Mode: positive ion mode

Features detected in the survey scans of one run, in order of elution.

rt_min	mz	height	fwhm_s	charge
0.93	279.096	5.7e3	3	-
0.93	300.006	3.3e3	4	-
0.96	236.073	1.5e4	24	-
0.96	255.003	3.5e3	5	-
0.96	185.563	2.8e3	3	-
0.97	165.047	4.1e3	47	2
0.98	130.032	5.1e3	3	-
0.98	148.044	2.8e3	2	-
0.98	239.969	2.8e3	2	-
0.99	239.966	2.6e3	2	-
0.99	236.992	2.6e3	8	-
0.99	409.198	2.6e3	4	2
1.01	86.096	1.3e4	3	1
1.01	301.142	3.9e3	3	-
1.01	327.053	3.7e3	4	-
1.01	200.076	3.6e3	4	-
1.01	360.182	2.9e3	3	-
1.01	432.239	2.6e3	3	-
1.01	300.006	6.0e3	4	-
1.01	234.065	5.5e3	4	-
1.01	359.042	5.2e3	4	-
1.01	347.148	5.1e3	3	1
1.01	233.046	4.4e3	4	-
1.01	229.087	4.0e3	3	-
1.01	318.019	3.8e3	4	-
1.01	319.153	3.8e3	3	-
1.02	88.953	1.9e4	1	-
1.02	198.942	1.4e4	2	-
1.02	318.879	1.1e4	2	-
1.02	77.039	9.4e3	1	-
1.02	88.024	9.0e3	1	-
1.02	280.099	8.6e3	3	-
1.02	100.112	6.9e3	2	-
1.02	98.982	3.7e3	2	-
1.03	275.090	7.3e3	3	-
1.03	292.083	3.8e3	4	-
1.04	385.129	6.4e3	6	1
1.04	267.059	3.0e3	3	-
1.05	250.080	2.7e3	4	-
1.06	195.962	4.7e3	57	-
1.06	158.962	4.8e3	26	-
1.06	241.156	2.6e3	18	-
1.07	236.992	2.7e3	3	-
1.07	231.910	3.2e3	3	-
1.07	258.130	2.8e3	3	-
1.08	255.000	3.8e3	7	-
1.08	275.987	2.7e3	5	-
1.09	236.073	1.8e4	2	-
1.09	325.920	3.0e3	17	-
1.10	173.001	3.5e3	40	-
1.11	357.074	3.0e3	7	-
1.13	236.992	2.8e3	2	-
1.14	357.080	3.0e3	8	-
1.16	182.985	2.8e3	121	-
1.17	257.979	1.2e4	15	-
1.18	236.986	2.8e3	3	-
1.20	255.000	3.7e3	3	-
1.21	274.965	4.3e3	40	-
1.23	257.975	1.1e4	12	-
1.26	169.048	3.8e3	4	-
1.26	110.009	1.5e4	77	-
1.27	290.086	1.8e4	4	1
1.27	130.967	9.5e3	85	-
1.27	282.907	2.6e3	14	1
1.28	239.966	3.9e3	10	-
1.28	216.083	2.6e3	3	-
1.28	308.955	3.0e3	25	-
1.29	325.920	2.9e3	5	-
1.29	348.069	4.0e3	6	1
1.30	357.076	3.3e3	21	-
1.31	289.926	5.9e3	58	-
1.31	231.907	3.9e3	10	-
1.36	231.910	3.6e3	2	-
1.37	271.920	2.7e3	2	-
1.37	216.089	2.7e3	5	-
1.39	236.986	2.7e3	3	-
1.39	257.979	1.2e4	11	-
1.39	218.151	9.0e3	25	-
1.39	316.052	3.8e3	127	-
1.40	255.000	4.0e3	3	-
1.40	231.907	3.5e3	10	-
1.41	325.916	2.9e3	9	-
1.47	193.003	4.4e3	3	-
1.47	322.054	4.0e3	7	-
1.47	216.086	2.6e3	3	-
1.48	306.081	1.3e4	6	-
1.48	284.099	6.9e3	6	-
1.48	574.161	4.6e3	4	1
1.48	119.035	4.4e3	6	-
1.49	412.077	7.1e3	6	1
1.49	269.086	4.8e3	6	-
1.49	237.989	3.3e3	6	-
1.49	220.999	1.5e4	6	-
1.49	159.027	1.1e4	6	-
1.49	370.027	2.9e3	6	-
1.50	371.051	7.6e3	6	1
1.50	229.155	5.4e3	3	-
1.50	193.005	4.1e3	7	-
1.50	258.130	3.4e3	7	-
1.50	154.021	3.0e3	6	2
